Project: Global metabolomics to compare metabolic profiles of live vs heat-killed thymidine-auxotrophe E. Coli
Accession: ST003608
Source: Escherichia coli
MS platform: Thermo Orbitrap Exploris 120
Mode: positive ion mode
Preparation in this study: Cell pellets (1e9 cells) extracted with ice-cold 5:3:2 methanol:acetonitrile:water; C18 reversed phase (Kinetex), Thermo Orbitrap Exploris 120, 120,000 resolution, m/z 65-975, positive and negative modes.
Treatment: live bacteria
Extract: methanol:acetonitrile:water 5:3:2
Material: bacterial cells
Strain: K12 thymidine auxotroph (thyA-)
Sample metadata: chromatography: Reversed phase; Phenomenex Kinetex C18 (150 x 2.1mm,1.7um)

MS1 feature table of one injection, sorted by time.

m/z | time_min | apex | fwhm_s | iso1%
278.881 | 0.62 | 3.3e5 | 3 | -
257.147 | 0.62 | 3.0e5 | 1 | -
262.103 | 0.62 | 1.0e5 | 2 | -
284.889 | 0.62 | 1.0e5 | 3 | -
113.000 | 0.62 | 1.0e5 | 5 | -
362.015 | 0.62 | 1.0e5 | 2 | -
398.840 | 0.62 | 9.6e4 | 2 | -
383.997 | 0.62 | 7.4e4 | 1 | -
294.855 | 0.62 | 7.2e4 | 2 | -
487.982 | 0.62 | 3.9e4 | 1 | -
322.863 | 0.62 | 3.7e4 | 2 | -
306.777 | 0.62 | 3.7e4 | 2 | -
284.085 | 0.62 | 3.6e4 | 1 | -
262.907 | 0.63 | 4.5e5 | 3 | -
312.049 | 0.63 | 1.3e5 | 1 | -
306.049 | 0.63 | 6.8e4 | 1 | -
328.023 | 0.63 | 5.6e4 | 1 | -
404.848 | 0.63 | 4.6e4 | 2 | -
938.755 | 0.63 | 4.0e4 | 1 | -
423.064 | 0.63 | 3.5e4 | 1 | -
268.085 | 0.63 | 1.1e6 | 2 | 10
290.067 | 0.63 | 4.1e5 | 2 | -
250.074 | 0.63 | 2.5e5 | 2 | -
365.105 | 0.63 | 2.3e5 | 2 | 12
161.092 | 0.63 | 1.8e5 | 1 | -
277.077 | 0.63 | 1.2e5 | 1 | -
271.069 | 0.63 | 1.2e5 | 1 | -
203.053 | 0.63 | 1.1e5 | 2 | -
306.041 | 0.63 | 1.0e5 | 2 | -
828.040 | 0.63 | 9.3e4 | 1 | -
240.925 | 0.63 | 8.1e4 | 5 | -
766.039 | 0.63 | 8.0e4 | 1 | -
183.074 | 0.63 | 5.9e4 | 1 | -
90.008 | 0.63 | 5.0e4 | 1 | -
381.079 | 0.63 | 4.9e4 | 2 | -
283.040 | 0.63 | 3.9e4 | 2 | -
857.729 | 0.63 | 3.3e4 | 2 | -
686.099 | 0.64 | 1.1e6 | 1 | 24
116.071 | 0.64 | 4.9e5 | 1 | -
255.095 | 0.64 | 4.5e5 | 1 | -
542.069 | 0.64 | 4.5e5 | 1 | 15
708.081 | 0.64 | 3.5e5 | 1 | 22
784.076 | 0.64 | 1.9e5 | 1 | -
73.791 | 0.64 | 1.8e5 | 1 | -
806.058 | 0.64 | 1.6e5 | 1 | -
702.073 | 0.64 | 1.2e5 | 1 | -
261.058 | 0.64 | 1.2e5 | 2 | -
524.058 | 0.64 | 1.1e5 | 1 | -
359.521 | 0.64 | 1.1e5 | 1 | -
382.866 | 0.64 | 1.1e5 | 3 | -
260.124 | 0.64 | 9.4e4 | 1 | -
375.054 | 0.64 | 6.5e4 | 1 | -
428.037 | 0.64 | 6.3e4 | 3 | -
263.053 | 0.64 | 5.7e4 | 2 | -
215.103 | 0.64 | 5.6e4 | 1 | -
595.988 | 0.64 | 5.4e4 | 1 | -
76.234 | 0.64 | 5.3e4 | 1 | -
718.036 | 0.64 | 4.8e4 | 1 | -
359.017 | 0.64 | 4.3e4 | 3 | -
338.837 | 0.64 | 3.3e4 | 2 | -
131.118 | 0.64 | 1.1e6 | 1 | -
325.043 | 0.64 | 5.8e5 | 1 | 8
347.025 | 0.64 | 5.4e5 | 1 | -
193.930 | 0.64 | 4.3e5 | 1 | -
266.075 | 0.64 | 3.1e5 | 1 | -
217.068 | 0.64 | 2.3e5 | 1 | -
369.007 | 0.64 | 1.4e5 | 1 | -
362.999 | 0.64 | 8.4e4 | 1 | -
219.047 | 0.64 | 8.4e4 | 65 | -
268.821 | 0.64 | 8.3e4 | 3 | -
290.803 | 0.64 | 4.2e4 | 3 | -
213.185 | 0.64 | 3.5e4 | 3 | -
244.093 | 0.65 | 5.2e5 | 1 | -
392.034 | 0.65 | 4.0e5 | 2 | -
386.026 | 0.65 | 3.3e5 | 1 | -
112.051 | 0.65 | 3.2e5 | 1 | -
158.961 | 0.65 | 3.1e5 | 2 | -
119.086 | 0.65 | 1.8e5 | 3 | -
282.049 | 0.65 | 1.7e5 | 1 | -
490.011 | 0.65 | 1.7e5 | 1 | -
136.062 | 0.65 | 1.6e5 | 1 | -
349.067 | 0.65 | 1.3e5 | 1 | -
186.956 | 0.65 | 1.1e5 | 2 | -
223.064 | 0.65 | 9.0e4 | 4 | -
306.130 | 0.65 | 8.0e4 | 1 | -
201.008 | 0.65 | 6.8e4 | 2 | -
176.972 | 0.65 | 6.6e4 | 2 | -
171.993 | 0.65 | 5.8e4 | 1 | -
210.933 | 0.65 | 5.5e4 | 3 | -
104.071 | 0.65 | 5.4e4 | 3 | -
154.967 | 0.65 | 4.0e4 | 1 | -
352.803 | 0.65 | 3.9e4 | 2 | -
269.111 | 0.65 | 8.3e5 | 1 | -
364.065 | 0.65 | 8.2e5 | 2 | 11
276.119 | 0.65 | 6.5e5 | 1 | -
298.101 | 0.65 | 1.2e5 | 1 | -
85.084 | 0.65 | 9.9e4 | 2 | -
195.993 | 0.65 | 6.6e4 | 2 | -
167.055 | 0.65 | 3.4e4 | 4 | -
99.512 | 0.66 | 7.1e5 | 2 | -
90.008 | 0.66 | 1.3e5 | 2 | -
307.084 | 0.66 | 1.1e6 | 1 | -
312.116 | 0.66 | 7.7e5 | 1 | 12
637.157 | 0.66 | 7.3e5 | 1 | -
182.985 | 0.66 | 6.9e5 | 2 | -
194.118 | 0.66 | 5.7e5 | 1 | -
309.089 | 0.66 | 5.4e5 | 1 | -
193.930 | 0.66 | 5.3e5 | 1 | -
322.107 | 0.66 | 5.2e5 | 1 | -
248.032 | 0.66 | 5.2e5 | 1 | -
179.048 | 0.66 | 5.0e5 | 1 | -
368.029 | 0.66 | 4.7e5 | 1 | 8
304.187 | 0.66 | 3.9e5 | 1 | -
130.086 | 0.66 | 3.9e5 | 1 | -
459.987 | 0.66 | 3.5e5 | 1 | -
203.139 | 0.66 | 3.3e5 | 1 | -
450.032 | 0.66 | 3.2e5 | 1 | 19
284.099 | 0.66 | 3.0e5 | 1 | -
166.072 | 0.66 | 2.4e5 | 1 | -
77.023 | 0.66 | 2.4e5 | 1 | -
165.055 | 0.66 | 2.3e5 | 1 | -
328.091 | 0.66 | 2.3e5 | 1 | -
273.052 | 0.66 | 2.2e5 | 1 | -
163.061 | 0.66 | 2.2e5 | 1 | -
219.098 | 0.66 | 2.1e5 | 1 | -
397.987 | 0.66 | 2.0e5 | 1 | -
210.112 | 0.66 | 2.0e5 | 1 | -
331.030 | 0.66 | 2.0e5 | 1 | -
392.214 | 0.66 | 1.8e5 | 1 | -
362.010 | 0.66 | 1.8e5 | 1 | -
162.076 | 0.66 | 1.8e5 | 1 | -
466.006 | 0.66 | 1.7e5 | 1 | -
614.187 | 0.66 | 1.5e5 | 1 | -
72.081 | 0.66 | 1.4e5 | 1 | -
110.522 | 0.66 | 1.3e5 | 2 | -
253.065 | 0.66 | 1.3e5 | 1 | -
309.048 | 0.66 | 1.1e5 | 1 | -
675.110 | 0.66 | 1.1e5 | 2 | -
399.984 | 0.66 | 9.8e4 | 1 | -
220.082 | 0.66 | 9.7e4 | 1 | -
796.634 | 0.66 | 9.5e4 | 1 | 186
334.099 | 0.66 | 8.9e4 | 1 | -
331.071 | 0.66 | 8.6e4 | 1 | -
351.041 | 0.66 | 7.8e4 | 1 | -
188.054 | 0.66 | 6.8e4 | 1 | -
487.988 | 0.66 | 6.6e4 | 1 | -
204.089 | 0.66 | 5.1e4 | 4 | -
289.026 | 0.66 | 5.0e4 | 1 | -
100.989 | 0.66 | 3.6e4 | 4 | -
102.128 | 0.66 | 7.8e5 | 1 | -
159.028 | 0.66 | 6.0e5 | 1 | -
153.041 | 0.66 | 5.1e5 | 1 | -
175.002 | 0.66 | 4.9e5 | 1 | -
141.114 | 0.66 | 4.4e5 | 2 | -
190.013 | 0.66 | 3.1e5 | 1 | -
374.037 | 0.66 | 2.8e5 | 1 | -
113.035 | 0.66 | 2.4e5 | 1 | -
174.039 | 0.66 | 2.0e5 | 1 | -
810.638 | 0.66 | 1.8e5 | 1 | 152
390.011 | 0.66 | 1.7e5 | 1 | -
472.014 | 0.66 | 1.5e5 | 1 | -
481.969 | 0.66 | 1.4e5 | 1 | -
283.263 | 0.66 | 1.3e5 | 68 | -
116.144 | 0.66 | 1.2e5 | 1 | -
88.112 | 0.66 | 7.8e4 | 1 | -
493.996 | 0.66 | 5.9e4 | 1 | -
569.991 | 0.66 | 5.3e4 | 2 | -
503.951 | 0.66 | 5.2e4 | 2 | -
82.065 | 0.66 | 4.8e4 | 3 | -
158.154 | 0.66 | 4.4e4 | 8 | -
123.044 | 0.66 | 4.2e4 | 2 | -
101.060 | 0.66 | 3.9e4 | 7 | -
136.060 | 0.66 | 3.9e4 | 3 | -
371.316 | 0.66 | 3.7e4 | 14 | -
441.951 | 0.66 | 3.6e4 | 1 | -
202.078 | 0.67 | 1.1e6 | 6 | -
131.930 | 0.67 | 2.8e5 | 5 | -
153.139 | 0.67 | 2.2e5 | 3 | -
150.128 | 0.67 | 1.4e5 | 1 | -
74.060 | 0.67 | 1.1e5 | 2 | -
74.096 | 0.67 | 1.1e5 | 2 | -
238.928 | 0.67 | 9.7e4 | 10 | -
69.045 | 0.67 | 8.3e4 | 2 | -
76.039 | 0.67 | 8.2e4 | 2 | -
213.026 | 0.67 | 6.9e4 | 2 | -
227.201 | 0.67 | 4.9e4 | 68 | -
140.011 | 0.67 | 4.9e4 | 5 | -
299.258 | 0.67 | 3.7e4 | 1 | -
217.105 | 0.67 | 3.6e4 | 2 | -
113.071 | 0.67 | 3.5e4 | 4 | -
195.102 | 0.67 | 3.3e4 | 8 | -
125.986 | 0.67 | 1.4e5 | 2 | -
284.889 | 0.67 | 4.4e4 | 1 | -
262.907 | 0.68 | 2.3e5 | 2 | -
251.889 | 0.68 | 1.0e5 | 3 | -
213.185 | 0.68 | 4.2e4 | 64 | -
270.818 | 0.68 | 3.8e4 | 1 | -
313.889 | 0.68 | 5.2e4 | 3 | -
253.886 | 0.68 | 3.4e4 | 2 | -
330.821 | 0.69 | 3.9e4 | 3 | -
398.839 | 0.69 | 3.7e4 | 1 | -
154.990 | 0.69 | 4.4e5 | 3 | -
149.940 | 0.69 | 2.0e5 | 5 | -
170.961 | 0.70 | 9.2e4 | 5 | -
117.982 | 0.70 | 8.1e4 | 8 | -
370.839 | 0.70 | 7.2e4 | 4 | -
272.862 | 0.70 | 7.1e4 | 6 | -
190.967 | 0.70 | 5.8e4 | 6 | -
275.935 | 0.70 | 4.8e4 | 4 | -
250.880 | 0.70 | 3.6e4 | 3 | -
173.957 | 0.70 | 3.6e4 | 6 | -
237.956 | 0.70 | 3.6e4 | 3 | -
228.899 | 0.70 | 3.4e4 | 4 | -
111.020 | 0.71 | 7.8e5 | 4 | -
229.907 | 0.71 | 4.2e5 | 4 | -
236.957 | 0.71 | 1.8e5 | 7 | -
231.904 | 0.71 | 1.4e5 | 4 | -
143.997 | 0.71 | 6.0e4 | 4 | -
203.007 | 0.71 | 4.4e4 | 6 | -
448.291 | 0.71 | 4.3e4 | 4 | -
176.952 | 0.71 | 4.1e4 | 3 | -
289.912 | 0.71 | 3.5e4 | 3 | -
182.985 | 0.71 | 1.0e6 | 3 | -
193.930 | 0.71 | 8.8e5 | 3 | 2
234.957 | 0.71 | 6.8e5 | 7 | -
211.941 | 0.71 | 4.5e5 | 7 | -
291.907 | 0.71 | 4.5e5 | 5 | -
126.987 | 0.71 | 1.6e5 | 7 | -
195.968 | 0.71 | 1.2e5 | 6 | -
218.984 | 0.71 | 1.1e5 | 6 | -
133.927 | 0.71 | 8.5e4 | 6 | -
238.952 | 0.71 | 8.1e4 | 6 | -
177.958 | 0.71 | 7.9e4 | 6 | -
151.937 | 0.71 | 7.0e4 | 6 | -
360.829 | 0.71 | 6.2e4 | 4 | -
213.983 | 0.71 | 4.8e4 | 7 | -
270.933 | 0.71 | 4.7e4 | 6 | -
332.934 | 0.71 | 4.0e4 | 4 | -
293.907 | 0.71 | 4.0e4 | 4 | -
237.221 | 0.71 | 3.9e4 | 43 | -
557.964 | 0.71 | 3.4e4 | 3 | -
579.946 | 0.71 | 3.4e4 | 2 | -
132.102 | 0.71 | 7.9e5 | 5 | 7
348.857 | 0.71 | 1.0e5 | 3 | -
86.097 | 0.71 | 6.7e4 | 5 | -
182.104 | 0.71 | 6.4e4 | 3 | -
166.072 | 0.71 | 6.2e4 | 3 | -
96.515 | 0.71 | 5.5e4 | 8 | -
108.023 | 0.71 | 4.6e4 | 6 | -
253.065 | 0.71 | 4.3e4 | 4 | -
185.154 | 0.71 | 4.0e4 | 44 | -
134.039 | 0.71 | 3.4e4 | 6 | -
77.999 | 0.72 | 2.3e5 | 5 | -
308.082 | 0.72 | 8.1e4 | 3 | -
170.096 | 0.72 | 7.9e4 | 67 | -
744.083 | 0.72 | 5.0e4 | 12 | -
275.960 | 0.72 | 4.7e4 | 7 | -
213.941 | 0.72 | 4.5e4 | 7 | -
362.826 | 0.72 | 3.5e4 | 3 | -
207.985 | 0.72 | 3.4e4 | 6 | -
137.046 | 0.72 | 9.6e5 | 2 | -
159.969 | 0.72 | 5.3e5 | 3 | 4
68.993 | 0.72 | 1.7e5 | 5 | -
224.948 | 0.72 | 1.6e5 | 8 | -
252.073 | 0.72 | 1.1e5 | 4 | -
138.495 | 0.72 | 9.0e4 | 4 | -
615.175 | 0.72 | 6.5e4 | 4 | -
620.100 | 0.72 | 4.9e4 | 7 | -
77.023 | 0.72 | 4.9e4 | 3 | -
268.891 | 0.72 | 4.3e4 | 4 | -
232.961 | 0.72 | 4.3e4 | 8 | -
443.803 | 0.72 | 3.3e4 | 4 | -
113.964 | 0.73 | 1.2e6 | 3 | -
111.020 | 0.73 | 1.1e6 | 1 | -
100.510 | 0.73 | 5.6e5 | 4 | -
90.507 | 0.73 | 2.8e5 | 3 | -
459.987 | 0.73 | 2.3e5 | 4 | 16
105.520 | 0.73 | 2.0e5 | 7 | -
125.986 | 0.73 | 1.7e5 | 3 | -
151.035 | 0.73 | 7.7e4 | 66 | -
115.076 | 0.73 | 4.0e4 | 10 | -
124.039 | 0.73 | 3.8e4 | 5 | -
252.944 | 0.73 | 8.5e4 | 9 | -
235.960 | 0.73 | 6.0e4 | 14 | -
191.935 | 0.73 | 6.0e4 | 7 | -
142.967 | 0.73 | 5.2e4 | 14 | -
119.029 | 0.73 | 4.0e4 | 5 | -
106.520 | 0.73 | 3.6e4 | 5 | -
209.945 | 0.73 | 3.5e4 | 6 | -
83.060 | 0.73 | 3.4e4 | 8 | -
109.515 | 0.74 | 3.8e4 | 7 | -
112.024 | 0.74 | 5.5e4 | 7 | -
608.089 | 0.74 | 5.0e4 | 18 | -
173.985 | 0.74 | 4.5e4 | 6 | -
142.959 | 0.74 | 4.1e4 | 61 | -
141.114 | 0.75 | 7.0e5 | 19 | -
102.034 | 0.75 | 4.8e5 | 6 | -
182.029 | 0.75 | 2.0e5 | 7 | 14
125.986 | 0.75 | 1.7e5 | 3 | -
145.990 | 0.75 | 1.2e5 | 7 | -
169.006 | 0.75 | 8.7e4 | 5 | -
83.536 | 0.75 | 7.1e4 | 7 | -
165.983 | 0.75 | 6.1e4 | 8 | -
112.520 | 0.75 | 4.7e4 | 7 | -
229.975 | 0.75 | 4.7e4 | 5 | -
101.012 | 0.75 | 4.4e4 | 7 | -
82.022 | 0.75 | 4.1e4 | 2 | -
98.016 | 0.75 | 4.1e4 | 2 | -
214.988 | 0.75 | 3.5e4 | 8 | -
77.001 | 0.75 | 3.3e4 | 5 | -
154.990 | 0.75 | 8.3e5 | 12 | -
127.979 | 0.75 | 2.3e5 | 7 | -
68.993 | 0.75 | 2.3e5 | 2 | -
169.977 | 0.75 | 1.2e5 | 29 | -
91.028 | 0.75 | 1.0e5 | 6 | -
143.040 | 0.75 | 7.4e4 | 14 | -
130.008 | 0.75 | 5.1e4 | 58 | -
146.961 | 0.75 | 4.8e4 | 23 | -
199.169 | 0.75 | 4.5e4 | 22 | -
139.988 | 0.75 | 4.5e4 | 8 | -
159.969 | 0.75 | 6.9e5 | 2 | -
97.515 | 0.75 | 6.8e5 | 6 | -
82.537 | 0.75 | 5.3e5 | 14 | -
186.993 | 0.75 | 1.5e5 | 11 | -
168.983 | 0.75 | 1.3e5 | 8 | -
210.009 | 0.75 | 7.7e4 | 6 | -
239.935 | 0.75 | 6.4e4 | 9 | -
161.970 | 0.75 | 4.9e4 | 16 | -
186.009 | 0.75 | 3.7e4 | 6 | -
193.989 | 0.75 | 3.6e4 | 22 | -
281.946 | 0.75 | 3.5e4 | 17 | -
184.986 | 0.76 | 2.9e5 | 8 | -
190.988 | 0.76 | 1.8e5 | 12 | -
170.982 | 0.76 | 9.1e4 | 9 | -
92.522 | 0.76 | 4.2e4 | 4 | -
187.000 | 0.76 | 6.7e4 | 15 | -
119.001 | 0.76 | 4.1e4 | 9 | -
120.037 | 0.76 | 3.7e4 | 2 | -
182.081 | 0.77 | 3.5e5 | 5 | -
165.055 | 0.77 | 6.8e4 | 3 | -
285.917 | 0.77 | 5.4e4 | 13 | -
103.019 | 0.77 | 4.9e4 | 7 | -
100.510 | 0.77 | 6.7e5 | 4 | -
181.996 | 0.77 | 8.8e4 | 5 | -
108.518 | 0.77 | 7.2e4 | 62 | -
77.999 | 0.78 | 3.9e5 | 4 | -
186.981 | 0.78 | 1.1e5 | 63 | -
155.975 | 0.78 | 6.5e4 | 57 | -
284.099 | 0.78 | 5.7e4 | 6 | -
173.980 | 0.78 | 5.7e4 | 12 | -
120.536 | 0.78 | 4.6e4 | 27 | -
168.013 | 0.78 | 9.2e4 | 12 | -
213.980 | 0.78 | 7.0e4 | 3 | -
119.029 | 0.78 | 3.7e4 | 3 | -
159.969 | 0.79 | 6.6e5 | 2 | -
191.001 | 0.79 | 6.1e4 | 13 | -
143.959 | 0.79 | 4.6e4 | 7 | -
81.521 | 0.79 | 6.8e5 | 10 | -
372.545 | 0.79 | 2.2e5 | 13 | -
404.025 | 0.79 | 5.2e4 | 10 | -
193.930 | 0.80 | 3.6e5 | 4 | -
91.006 | 0.80 | 4.1e4 | 9 | -
202.078 | 0.80 | 8.8e5 | 4 | -
78.999 | 0.80 | 4.1e4 | 18 | -
119.029 | 0.80 | 3.3e4 | 2 | -
128.951 | 0.80 | 1.5e5 | 20 | -
373.047 | 0.80 | 5.1e4 | 12 | -
102.034 | 0.81 | 4.4e5 | 2 | -
98.014 | 0.81 | 7.6e4 | 11 | -
196.008 | 0.81 | 3.7e4 | 7 | -
87.004 | 0.81 | 5.4e5 | 16 | -
79.018 | 0.81 | 2.7e5 | 11 | -
70.013 | 0.81 | 2.5e5 | 6 | -
405.010 | 0.81 | 3.7e4 | 18 | -
100.014 | 0.82 | 1.0e5 | 13 | -
118.528 | 0.82 | 3.5e5 | 13 | -
159.969 | 0.83 | 6.4e5 | 3 | -
112.520 | 0.83 | 4.2e4 | 2 | -
77.999 | 0.84 | 4.6e5 | 49 | -
210.060 | 0.84 | 4.4e4 | 11 | -
89.008 | 0.85 | 5.9e4 | 29 | -
281.248 | 0.85 | 3.4e4 | 55 | -
193.930 | 0.86 | 1.9e5 | 9 | -
90.507 | 0.87 | 3.6e5 | 10 | -
202.078 | 0.87 | 8.6e5 | 4 | -
184.986 | 0.87 | 2.5e5 | 20 | -
101.011 | 0.87 | 4.5e4 | 4 | -
133.105 | 0.87 | 4.2e4 | 9 | -
119.029 | 0.87 | 3.4e4 | 5 | -
68.993 | 0.88 | 2.1e5 | 6 | -
84.081 | 0.89 | 1.1e6 | 9 | -
97.515 | 0.89 | 6.2e5 | 5 | -
113.964 | 0.89 | 1.1e6 | 3 | -
112.520 | 0.90 | 4.9e4 | 6 | -
118.528 | 0.90 | 3.5e5 | 2 | -
195.993 | 0.91 | 1.7e5 | 12 | -
224.040 | 0.91 | 3.4e4 | 11 | -
159.969 | 0.92 | 6.2e5 | 4 | -
68.993 | 0.92 | 2.1e5 | 2 | -
196.045 | 0.92 | 4.0e4 | 13 | -
